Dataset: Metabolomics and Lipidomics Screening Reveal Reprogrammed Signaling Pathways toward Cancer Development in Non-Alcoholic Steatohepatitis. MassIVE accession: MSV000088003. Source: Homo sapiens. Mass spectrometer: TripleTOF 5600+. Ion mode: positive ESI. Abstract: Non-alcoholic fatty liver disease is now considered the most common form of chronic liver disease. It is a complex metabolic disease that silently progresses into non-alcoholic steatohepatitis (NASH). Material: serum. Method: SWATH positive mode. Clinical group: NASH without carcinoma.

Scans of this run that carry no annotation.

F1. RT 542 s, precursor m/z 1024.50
{1002.603, 33} {1003.591, 42} {1007.294, 36} {1009.326, 36} {1010.311, 57} {1010.585, 32} {1011.294, 48} {1013.603, 33} {1014.494, 86} {1015.006, 100} {1015.499, 84} {1018.597, 80} {1019.605, 43} {1020.286, 34} {1020.623, 31} {1021.306, 43} {1021.611, 47} {1022.592, 40}

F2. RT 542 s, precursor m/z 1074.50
{926.347, 19} {1053.014, 37} {1053.275, 37} {1053.518, 32} {1054.276, 19} {1055.394, 21} {1062.625, 100} {1063.019, 41} {1063.281, 64} {1063.528, 75} {1063.645, 24} {1063.774, 46} {1064.019, 49} {1064.274, 33} {1067.572, 67} {1068.597, 39} {1071.430, 68} {1072.433, 49}

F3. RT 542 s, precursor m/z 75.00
{53.001, 10} {53.039, 4} {54.006, 7} {55.055, 8} {58.028, 6} {59.049, 100} {60.051, 14} {60.079, 6} {61.027, 4} {61.036, 15} {65.038, 10} {69.045, 16} {70.065, 7} {72.045, 3} {72.081, 5}

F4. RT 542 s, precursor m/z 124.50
{55.056, 11} {58.066, 74} {59.050, 36} {59.073, 18} {61.030, 9} {65.040, 25} {70.066, 11} {72.082, 11} {73.065, 16} {77.041, 14} {84.081, 14} {91.057, 12} {109.012, 10} {114.092, 8} {118.088, 100} {120.082, 11} {121.029, 13} {122.083, 8}

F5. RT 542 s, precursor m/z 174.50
{55.054, 23} {59.050, 27} {70.065, 25} {73.065, 26} {84.080, 31} {91.053, 26} {133.068, 24} {135.045, 45} {135.108, 25} {149.026, 67} {150.027, 24} {157.096, 41} {161.097, 27} {162.057, 37} {162.114, 100} {163.041, 33} {167.099, 28} {170.097, 29}

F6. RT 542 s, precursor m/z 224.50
{93.069, 34} {118.066, 50} {130.064, 87} {132.081, 30} {146.060, 53} {149.023, 94} {159.067, 30} {159.087, 48} {160.076, 52} {165.055, 31} {170.060, 31} {179.070, 88} {188.071, 100} {193.085, 84} {201.103, 32} {205.159, 85} {206.083, 53} {220.181, 34}

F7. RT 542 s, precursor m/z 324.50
{89.061, 67} {112.898, 45} {120.082, 71} {133.089, 85} {177.110, 82} {264.935, 56} {301.141, 100} {305.076, 64} {309.167, 44} {311.139, 43} {313.164, 71} {314.164, 46} {315.082, 61} {316.221, 68} {317.115, 67} {317.177, 54} {318.195, 76} {321.129, 52}

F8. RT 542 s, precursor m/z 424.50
{89.059, 76} {133.086, 100} {177.113, 57} {199.127, 13} {221.138, 43} {265.166, 13} {384.237, 64} {384.740, 34} {385.240, 13} {392.751, 62} {393.250, 30} {401.260, 20} {404.233, 54} {404.735, 24} {412.750, 51} {413.254, 27} {415.252, 25} {421.263, 27}

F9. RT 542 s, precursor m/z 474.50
{133.086, 41} {147.064, 27} {221.084, 41} {341.018, 60} {342.020, 25} {369.121, 33} {429.088, 55} {443.280, 80} {445.115, 100} {446.123, 40} {447.120, 27} {452.157, 49} {453.208, 48} {457.267, 32} {458.295, 41} {459.278, 40} {465.260, 88} {466.272, 29}

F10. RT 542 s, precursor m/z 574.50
{89.059, 28} {133.086, 70} {177.113, 32} {545.318, 71} {545.817, 50} {547.327, 32} {553.829, 100} {554.329, 73} {554.838, 19} {560.331, 20} {562.342, 79} {562.842, 48} {563.423, 36} {564.292, 19} {564.354, 52} {565.302, 24} {567.321, 35} {569.303, 40}

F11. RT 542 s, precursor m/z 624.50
{133.086, 19} {355.072, 43} {591.357, 29} {598.365, 16} {604.362, 37} {606.367, 27} {607.436, 20} {608.385, 79} {609.401, 32} {610.180, 79} {611.184, 60} {612.185, 32} {613.369, 55} {615.440, 33} {617.466, 53} {618.486, 17} {619.493, 100} {620.498, 42}

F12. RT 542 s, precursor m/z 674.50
{120.082, 42} {177.089, 100} {178.091, 14} {235.110, 20} {253.120, 13} {324.158, 50} {382.176, 19} {497.201, 30} {610.750, 16} {611.248, 43} {612.246, 15} {645.759, 13} {654.266, 45} {654.769, 36} {655.270, 20} {657.294, 13} {663.273, 20} {663.773, 16}

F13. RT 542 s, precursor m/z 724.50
{120.081, 22} {177.088, 63} {324.156, 30} {654.264, 20} {698.787, 48} {699.288, 45} {699.791, 31} {700.292, 16} {709.777, 35} {710.279, 27} {713.335, 15} {717.369, 55} {717.766, 100} {718.267, 35} {718.368, 16} {718.769, 22} {720.771, 34} {721.271, 28}

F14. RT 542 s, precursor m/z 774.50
{133.088, 4} {177.113, 3} {750.742, 2} {755.722, 3} {757.364, 17} {758.366, 7} {758.729, 2} {759.227, 3} {759.371, 3} {761.395, 100} {762.400, 36} {763.405, 22} {764.399, 8} {765.410, 3} {767.466, 12} {768.468, 6} {769.718, 3} {770.226, 2}

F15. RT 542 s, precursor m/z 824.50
{698.792, 4} {699.292, 3} {801.393, 27} {802.397, 11} {803.398, 6} {804.392, 2} {805.421, 100} {806.425, 42} {807.430, 24} {808.443, 8} {809.433, 3} {821.508, 2}

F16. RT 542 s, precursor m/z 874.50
{264.932, 13} {692.247, 17} {853.031, 17} {853.269, 31} {853.524, 36} {853.781, 23} {856.531, 13} {857.030, 15} {857.336, 100} {858.328, 47} {859.326, 28} {862.521, 15} {863.246, 17} {863.532, 19} {864.529, 14} {868.502, 58} {869.514, 20} {870.521, 15}

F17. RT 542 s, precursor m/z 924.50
{698.785, 88} {699.296, 74} {900.567, 54} {905.306, 36} {905.570, 55} {908.563, 63} {908.812, 77} {909.142, 42} {909.315, 48} {909.559, 51} {912.546, 100} {913.075, 36} {913.538, 94} {914.560, 45} {915.237, 44} {915.549, 38} {917.554, 44} {919.565, 53}

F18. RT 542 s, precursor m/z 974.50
{946.589, 11} {951.507, 12} {952.246, 13} {952.586, 13} {952.924, 9} {954.093, 10} {955.250, 10} {957.555, 11} {958.550, 11} {961.583, 9} {964.463, 12} {964.581, 9} {965.438, 12} {967.571, 10} {968.589, 17} {970.260, 9} {971.374, 100} {972.367, 90}

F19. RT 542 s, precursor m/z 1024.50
{1002.581, 30} {1009.313, 40} {1010.332, 49} {1010.956, 28} {1011.275, 35} {1011.606, 32} {1011.968, 28} {1014.505, 76} {1015.005, 100} {1015.276, 29} {1015.502, 48} {1015.991, 39} {1016.398, 33} {1017.259, 34} {1018.584, 85} {1019.601, 41} {1019.950, 36} {1021.291, 39}

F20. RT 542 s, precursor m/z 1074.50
{1045.417, 27} {1053.012, 36} {1053.275, 44} {1053.511, 65} {1056.399, 30} {1062.624, 100} {1063.016, 40} {1063.270, 90} {1063.521, 96} {1063.640, 56} {1063.776, 48} {1064.024, 54} {1064.288, 31} {1064.590, 43} {1067.583, 83} {1068.587, 48} {1071.441, 79} {1072.454, 57}

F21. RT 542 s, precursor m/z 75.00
{51.027, 2} {53.000, 15} {53.037, 5} {55.052, 5} {56.050, 4} {58.064, 3} {59.049, 100} {60.044, 12} {60.081, 5} {61.026, 3} {61.040, 20} {62.035, 3} {65.039, 3} {69.043, 21} {70.052, 3} {70.067, 5} {72.040, 2} {72.083, 3}

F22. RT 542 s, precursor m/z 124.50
{51.023, 10} {58.064, 98} {59.048, 40} {59.071, 27} {65.038, 47} {70.065, 17} {72.081, 16} {73.065, 18} {77.039, 13} {84.041, 11} {84.078, 16} {91.054, 21} {93.064, 12} {106.064, 10} {109.007, 10} {118.085, 100} {121.029, 13} {122.093, 10}

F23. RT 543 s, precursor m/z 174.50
{59.048, 28} {70.066, 26} {73.064, 26} {84.959, 34} {91.052, 54} {103.044, 28} {107.083, 27} {120.082, 23} {131.080, 30} {134.064, 23} {135.042, 44} {149.024, 100} {153.107, 23} {157.095, 26} {162.053, 40} {162.112, 75} {163.040, 39} {170.097, 39}

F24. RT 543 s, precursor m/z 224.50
{91.053, 26} {93.069, 29} {118.063, 62} {130.064, 100} {131.067, 35} {132.078, 31} {143.072, 26} {146.058, 64} {149.023, 91} {159.093, 45} {160.076, 40} {165.054, 30} {170.061, 28} {179.068, 63} {188.069, 78} {193.084, 61} {205.157, 51} {206.081, 56}

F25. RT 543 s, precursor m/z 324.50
{89.058, 41} {120.085, 39} {133.087, 68} {153.016, 31} {174.991, 35} {197.928, 30} {199.169, 34} {223.104, 38} {227.115, 30} {251.025, 34} {301.144, 100} {305.164, 42} {311.099, 32} {313.108, 47} {313.181, 35} {316.160, 38} {317.114, 89} {318.202, 60}

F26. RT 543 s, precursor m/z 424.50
{89.059, 69} {133.085, 86} {155.098, 16} {177.112, 55} {221.133, 43} {243.148, 15} {265.162, 14} {384.233, 100} {384.734, 38} {392.746, 77} {393.251, 37} {401.260, 30} {404.231, 39} {404.732, 15} {412.744, 41} {413.247, 25} {415.255, 16} {421.252, 19}

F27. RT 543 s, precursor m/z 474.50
{89.059, 23} {133.084, 44} {147.065, 34} {221.084, 37} {295.100, 27} {341.015, 81} {342.021, 30} {369.119, 32} {429.092, 64} {443.282, 51} {445.119, 100} {446.118, 44} {452.154, 45} {453.216, 25} {457.262, 32} {458.288, 57} {459.283, 30} {465.265, 79}

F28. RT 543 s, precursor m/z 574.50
{89.061, 38} {133.087, 74} {177.113, 34} {239.150, 23} {545.320, 74} {545.820, 30} {546.319, 28} {547.335, 23} {553.833, 98} {554.337, 80} {554.833, 21} {562.347, 100} {562.845, 51} {563.349, 25} {563.432, 24} {564.362, 53} {567.321, 30} {569.319, 38}

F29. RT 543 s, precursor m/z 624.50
{133.086, 23} {355.069, 46} {357.066, 18} {604.366, 33} {606.373, 25} {607.441, 18} {608.381, 57} {609.384, 22} {610.181, 81} {611.178, 61} {612.183, 29} {613.184, 23} {613.334, 28} {615.435, 22} {617.470, 58} {618.469, 19} {619.484, 100} {620.488, 32}

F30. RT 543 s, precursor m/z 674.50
{120.082, 45} {177.089, 100} {235.110, 20} {324.159, 46} {382.176, 23} {497.204, 31} {498.204, 13} {594.221, 12} {610.751, 12} {611.249, 43} {612.246, 13} {645.757, 13} {652.412, 12} {654.266, 42} {654.767, 30} {655.267, 17} {663.272, 17} {663.773, 14}

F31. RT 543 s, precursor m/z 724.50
{120.082, 29} {177.089, 100} {324.159, 50} {611.247, 25} {654.266, 31} {654.768, 23} {698.788, 63} {699.289, 58} {699.792, 52} {700.296, 23} {709.780, 49} {710.282, 40} {717.371, 35} {717.768, 92} {718.272, 56} {718.770, 36} {720.774, 55} {721.274, 40}

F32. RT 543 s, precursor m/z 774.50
{133.087, 5} {177.114, 4} {750.731, 3} {755.725, 4} {756.222, 3} {757.366, 17} {758.371, 7} {758.729, 4} {759.364, 4} {761.396, 100} {762.402, 37} {763.403, 25} {764.407, 10} {765.398, 3} {766.716, 3} {767.465, 17} {768.471, 8} {769.473, 4}

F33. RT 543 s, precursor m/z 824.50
{801.392, 19} {802.396, 8} {803.398, 4} {805.421, 100} {806.425, 40} {807.430, 22} {808.435, 8} {809.432, 2} {824.488, 16}

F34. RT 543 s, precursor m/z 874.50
{264.934, 16} {675.223, 13} {692.255, 21} {851.458, 15} {853.023, 17} {853.269, 35} {853.525, 33} {853.779, 13} {854.268, 12} {857.332, 100} {858.338, 50} {859.324, 31} {863.544, 16} {868.518, 60} {869.308, 25} {869.512, 35} {872.539, 15} {874.502, 18}

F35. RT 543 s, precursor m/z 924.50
{698.788, 69} {699.289, 37} {900.898, 35} {901.246, 40} {905.560, 39} {908.553, 44} {908.808, 60} {909.060, 42} {909.313, 54} {909.467, 43} {909.561, 45} {912.543, 100} {913.541, 63} {914.564, 45} {915.568, 33} {917.497, 42} {919.549, 34} {921.546, 35}

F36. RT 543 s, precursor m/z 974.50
{717.762, 9} {718.269, 9} {946.581, 12} {947.583, 10} {951.478, 10} {951.580, 10} {951.929, 12} {952.275, 16} {956.561, 9} {960.599, 9} {961.594, 13} {963.843, 9} {964.589, 9} {969.609, 9} {969.937, 12} {970.297, 10} {971.375, 100} {972.373, 88}

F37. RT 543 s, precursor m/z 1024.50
{1001.594, 53} {1002.260, 36} {1002.589, 34} {1005.600, 52} {1005.978, 50} {1006.976, 33} {1009.332, 48} {1010.334, 42} {1014.526, 64} {1015.021, 88} {1015.383, 64} {1015.526, 61} {1016.389, 35} {1016.627, 44} {1017.605, 40} {1018.610, 100} {1019.613, 63} {1020.638, 46}

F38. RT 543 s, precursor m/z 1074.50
{740.288, 48} {926.335, 87} {927.356, 35} {1045.432, 47} {1052.999, 52} {1053.271, 66} {1053.518, 36} {1062.625, 100} {1063.276, 72} {1063.521, 67} {1063.643, 44} {1063.758, 58} {1064.021, 74} {1064.270, 38} {1067.585, 90} {1068.590, 56} {1071.439, 95} {1072.428, 60}

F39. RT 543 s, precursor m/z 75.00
{51.022, 3} {53.003, 7} {53.040, 6} {56.051, 2} {58.025, 2} {58.065, 4} {59.050, 100} {60.047, 10} {60.081, 6} {61.026, 6} {61.039, 9} {65.038, 5} {67.987, 2} {69.045, 20} {70.063, 7} {72.083, 3} {73.004, 2}

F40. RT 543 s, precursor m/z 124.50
{55.053, 17} {58.065, 100} {59.048, 41} {59.071, 30} {65.038, 28} {70.065, 22} {71.051, 11} {72.080, 10} {73.065, 10} {77.038, 16} {79.052, 13} {81.070, 11} {84.080, 12} {91.054, 17} {93.064, 10} {109.009, 13} {118.086, 95} {121.030, 16}

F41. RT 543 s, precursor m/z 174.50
{70.064, 39} {84.958, 33} {91.053, 39} {118.064, 47} {120.081, 33} {128.061, 31} {130.079, 39} {131.084, 32} {133.063, 34} {134.065, 39} {135.047, 60} {143.117, 35} {149.025, 100} {157.092, 37} {158.096, 32} {162.057, 42} {162.115, 96} {163.041, 39}

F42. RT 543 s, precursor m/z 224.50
{91.056, 24} {117.063, 23} {118.067, 54} {130.068, 60} {131.075, 28} {132.081, 27} {143.078, 31} {146.063, 37} {149.025, 100} {159.069, 36} {160.079, 23} {165.056, 28} {179.073, 41} {188.073, 57} {193.088, 62} {205.160, 45} {206.083, 33} {219.176, 24}

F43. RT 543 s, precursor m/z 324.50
{59.061, 27} {89.059, 28} {120.082, 72} {133.088, 65} {136.056, 30} {143.088, 31} {177.109, 63} {221.143, 28} {301.139, 100} {302.195, 35} {303.156, 42} {305.156, 32} {309.184, 44} {313.152, 46} {313.248, 29} {316.146, 41} {317.127, 28} {321.135, 32}

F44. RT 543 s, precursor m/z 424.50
{89.060, 75} {133.087, 100} {177.113, 58} {185.119, 15} {199.126, 12} {221.136, 31} {243.149, 14} {384.237, 72} {384.738, 38} {392.750, 69} {393.252, 44} {401.262, 26} {404.233, 36} {404.735, 16} {412.746, 31} {413.257, 18} {415.254, 18} {421.262, 15}

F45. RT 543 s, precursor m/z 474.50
{89.061, 33} {133.086, 58} {147.065, 40} {177.113, 35} {207.033, 42} {221.085, 45} {295.102, 35} {341.019, 100} {342.018, 40} {369.122, 48} {429.083, 56} {443.275, 65} {445.117, 70} {452.159, 52} {453.208, 44} {458.292, 33} {459.280, 48} {465.268, 99}

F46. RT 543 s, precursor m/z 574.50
{89.059, 39} {133.086, 69} {177.111, 34} {545.318, 71} {545.815, 38} {547.344, 27} {553.831, 100} {554.332, 52} {554.838, 20} {562.345, 84} {562.848, 42} {563.350, 21} {563.421, 32} {564.300, 25} {564.359, 52} {565.294, 24} {567.324, 32} {569.314, 44}

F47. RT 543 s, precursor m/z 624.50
{355.068, 49} {591.357, 27} {597.858, 27} {604.354, 30} {605.358, 20} {606.371, 27} {607.426, 26} {608.382, 99} {609.378, 47} {610.185, 80} {611.179, 45} {612.182, 27} {613.330, 38} {615.445, 34} {617.475, 74} {618.473, 25} {619.488, 100} {620.492, 47}

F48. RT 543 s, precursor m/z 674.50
{120.082, 36} {177.089, 100} {178.092, 18} {235.110, 20} {240.136, 10} {268.131, 10} {324.159, 47} {382.176, 22} {497.203, 30} {594.221, 11} {611.247, 37} {612.246, 15} {645.760, 12} {654.268, 40} {654.768, 38} {655.270, 15} {657.292, 15} {663.271, 13}

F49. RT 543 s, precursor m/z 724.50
{120.082, 31} {177.089, 100} {324.158, 52} {497.204, 26} {611.247, 27} {654.264, 36} {654.768, 29} {698.787, 70} {699.288, 64} {699.792, 46} {700.293, 26} {709.779, 47} {710.279, 40} {717.370, 33} {717.767, 43} {718.264, 58} {720.770, 51} {721.272, 41}

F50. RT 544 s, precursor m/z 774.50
{133.088, 5} {177.115, 4} {755.724, 5} {756.227, 4} {757.368, 17} {758.367, 7} {758.725, 3} {759.224, 5} {759.367, 3} {761.396, 100} {762.402, 36} {763.404, 20} {764.396, 12} {765.386, 4} {766.712, 3} {767.469, 17} {768.474, 8} {769.470, 3}

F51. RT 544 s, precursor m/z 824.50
{698.788, 4} {699.293, 3} {801.389, 19} {802.395, 8} {803.391, 5} {805.418, 100} {806.424, 41} {807.428, 23} {808.433, 7}

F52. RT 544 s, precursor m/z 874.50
{264.930, 11} {692.256, 12} {852.518, 15} {853.270, 31} {853.518, 23} {853.782, 21} {857.330, 100} {858.336, 47} {859.343, 21} {863.539, 13} {863.870, 11} {864.519, 15} {868.508, 69} {869.322, 18} {869.518, 34} {870.527, 14} {872.534, 16} {874.508, 12}

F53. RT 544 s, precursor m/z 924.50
{698.788, 60} {699.289, 58} {900.552, 59} {905.564, 44} {907.270, 38} {908.303, 51} {908.554, 74} {908.814, 67} {909.053, 49} {909.137, 37} {909.313, 40} {909.562, 39} {910.242, 37} {912.546, 100} {913.546, 55} {914.562, 46} {915.227, 40} {917.544, 40}

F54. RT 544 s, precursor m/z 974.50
{698.787, 11} {699.276, 14} {717.762, 15} {728.754, 15} {942.561, 12} {946.581, 14} {952.592, 16} {956.571, 12} {956.925, 12} {957.572, 12} {958.570, 15} {959.547, 11} {961.563, 12} {962.583, 10} {964.598, 12} {971.369, 100} {972.373, 96} {972.570, 13}

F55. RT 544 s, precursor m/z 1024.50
{698.799, 42} {1002.596, 48} {1005.991, 38} {1010.304, 39} {1011.338, 45} {1011.953, 35} {1012.599, 49} {1013.980, 41} {1014.493, 80} {1015.004, 100} {1015.297, 47} {1015.445, 49} {1015.522, 55} {1018.598, 85} {1019.602, 54} {1020.617, 43} {1021.294, 39} {1021.641, 46}

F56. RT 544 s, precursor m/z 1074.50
{926.346, 48} {1045.417, 30} {1053.006, 50} {1053.505, 57} {1056.397, 31} {1062.621, 100} {1063.008, 56} {1063.264, 93} {1063.520, 68} {1063.622, 59} {1063.765, 76} {1064.016, 57} {1064.301, 36} {1067.581, 78} {1068.572, 31} {1069.608, 31} {1071.421, 59} {1072.436, 54}

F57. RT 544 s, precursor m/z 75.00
{53.002, 9} {53.041, 5} {54.037, 3} {55.054, 3} {56.051, 4} {58.867, 3} {59.051, 100} {60.048, 6} {60.081, 9} {61.029, 3} {61.040, 12} {69.044, 15} {70.066, 8} {72.082, 5} {73.064, 5}

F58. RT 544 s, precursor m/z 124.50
{55.056, 13} {58.065, 64} {59.049, 33} {59.073, 22} {60.050, 10} {65.038, 18} {69.069, 11} {70.064, 21} {72.080, 12} {73.064, 22} {77.039, 15} {80.046, 8} {91.053, 10} {100.073, 7} {118.085, 100} {119.085, 8} {121.029, 9} {122.097, 13}

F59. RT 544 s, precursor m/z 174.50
{70.064, 21} {73.064, 35} {77.040, 20} {88.023, 23} {91.055, 29} {97.066, 21} {118.068, 20} {130.067, 29} {131.088, 26} {135.045, 33} {135.104, 19} {149.026, 68} {153.141, 20} {156.085, 18} {162.114, 100} {163.040, 29} {163.126, 20} {170.097, 23}

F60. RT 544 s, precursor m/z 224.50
{118.066, 68} {129.073, 29} {130.067, 79} {132.082, 34} {141.005, 30} {145.103, 31} {146.062, 61} {149.024, 85} {159.068, 45} {160.077, 48} {165.056, 36} {179.073, 68} {188.073, 78} {193.090, 83} {205.161, 100} {206.083, 70} {219.175, 29} {220.184, 33}

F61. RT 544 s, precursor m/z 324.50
{89.059, 42} {120.078, 66} {133.084, 55} {177.111, 80} {197.925, 58} {199.169, 45} {223.107, 41} {283.112, 37} {283.178, 50} {293.177, 59} {297.156, 53} {301.136, 92} {302.143, 100} {303.121, 42} {305.163, 46} {317.119, 67} {319.123, 57} {321.117, 42}

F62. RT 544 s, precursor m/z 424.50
{89.059, 95} {133.086, 100} {155.071, 15} {177.112, 70} {199.125, 14} {221.136, 33} {384.237, 72} {384.737, 37} {392.752, 64} {393.252, 32} {401.264, 24} {401.766, 12} {403.211, 16} {404.233, 36} {412.748, 28} {413.253, 14} {415.255, 25} {421.260, 19}

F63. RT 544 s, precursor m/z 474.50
{89.061, 33} {133.087, 73} {177.114, 44} {221.085, 53} {341.016, 87} {369.125, 44} {429.096, 39} {430.085, 34} {443.287, 75} {445.124, 82} {446.122, 46} {447.116, 35} {452.165, 85} {453.212, 49} {457.275, 53} {458.295, 46} {459.287, 64} {465.266, 100}

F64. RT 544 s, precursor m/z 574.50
{89.059, 39} {133.086, 75} {177.112, 33} {543.297, 18} {545.317, 85} {545.816, 57} {546.324, 17} {547.333, 18} {553.835, 100} {554.330, 65} {554.833, 23} {562.344, 82} {562.846, 54} {563.413, 25} {564.360, 48} {565.304, 16} {567.331, 23} {569.310, 27}

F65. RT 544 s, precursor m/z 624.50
{133.085, 25} {355.068, 59} {356.071, 28} {604.357, 30} {606.359, 39} {607.429, 28} {608.383, 87} {609.376, 38} {610.181, 88} {611.182, 28} {612.182, 41} {613.184, 23} {613.359, 46} {615.436, 46} {617.472, 46} {618.470, 30} {619.485, 100} {620.485, 33}

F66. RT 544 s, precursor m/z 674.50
{120.081, 35} {177.087, 100} {235.107, 18} {240.133, 10} {324.156, 44} {325.161, 9} {382.172, 19} {497.199, 29} {528.243, 12} {610.747, 15} {611.244, 34} {612.239, 11} {645.752, 12} {654.263, 40} {654.762, 29} {655.266, 18} {657.287, 15} {663.269, 11}

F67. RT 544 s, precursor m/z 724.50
{120.080, 32} {177.087, 100} {324.156, 57} {611.244, 25} {654.263, 40} {654.765, 31} {698.786, 73} {699.286, 68} {699.789, 48} {700.289, 27} {709.775, 53} {710.278, 42} {717.365, 43} {717.764, 61} {718.265, 42} {718.767, 32} {720.768, 58} {721.270, 46}

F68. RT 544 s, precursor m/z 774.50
{133.086, 5} {177.112, 4} {750.733, 3} {755.714, 5} {756.224, 3} {757.362, 18} {758.365, 6} {758.724, 5} {759.223, 3} {759.366, 4} {761.394, 100} {762.397, 33} {763.403, 20} {764.385, 11} {765.380, 5} {767.460, 17} {768.468, 8} {769.479, 3}

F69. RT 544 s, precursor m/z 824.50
{801.390, 20} {802.393, 7} {803.395, 4} {805.417, 100} {806.423, 39} {807.426, 23} {808.428, 7} {809.434, 3} {821.503, 2}

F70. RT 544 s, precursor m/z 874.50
{692.254, 13} {851.493, 24} {852.516, 17} {853.028, 13} {853.281, 21} {853.526, 20} {853.780, 16} {857.029, 10} {857.332, 67} {858.340, 36} {859.315, 16} {863.534, 11} {864.526, 10} {868.513, 100} {869.327, 12} {869.516, 50} {870.523, 24} {871.532, 11}

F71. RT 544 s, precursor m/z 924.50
{698.790, 100} {699.285, 72} {699.796, 29} {901.253, 33} {904.557, 32} {905.557, 28} {908.314, 35} {908.562, 31} {908.807, 44} {909.069, 43} {909.323, 44} {909.560, 35} {910.557, 30} {911.547, 39} {912.548, 98} {913.547, 63} {914.544, 34} {919.548, 39}

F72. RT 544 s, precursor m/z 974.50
{699.286, 21} {717.776, 20} {718.263, 19} {728.752, 17} {946.250, 16} {946.588, 20} {950.559, 16} {952.254, 18} {952.582, 16} {956.266, 15} {958.564, 15} {961.591, 18} {964.287, 17} {967.572, 18} {968.294, 15} {969.581, 16} {971.378, 92} {972.370, 100}

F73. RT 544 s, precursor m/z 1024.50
{989.606, 46} {1001.588, 46} {1004.572, 39} {1005.595, 35} {1009.352, 42} {1010.322, 31} {1011.300, 57} {1011.626, 30} {1014.495, 97} {1015.005, 75} {1015.404, 75} {1015.505, 33} {1015.609, 32} {1016.582, 40} {1018.607, 100} {1019.613, 56} {1020.634, 39} {1020.974, 58}

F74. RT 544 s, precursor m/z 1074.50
{926.357, 39} {1045.437, 27} {1053.011, 46} {1053.267, 49} {1053.513, 42} {1053.984, 31} {1058.973, 28} {1062.627, 100} {1063.025, 53} {1063.274, 55} {1063.529, 71} {1063.640, 42} {1063.771, 64} {1064.014, 56} {1067.577, 100} {1068.584, 68} {1071.436, 65} {1072.432, 34}
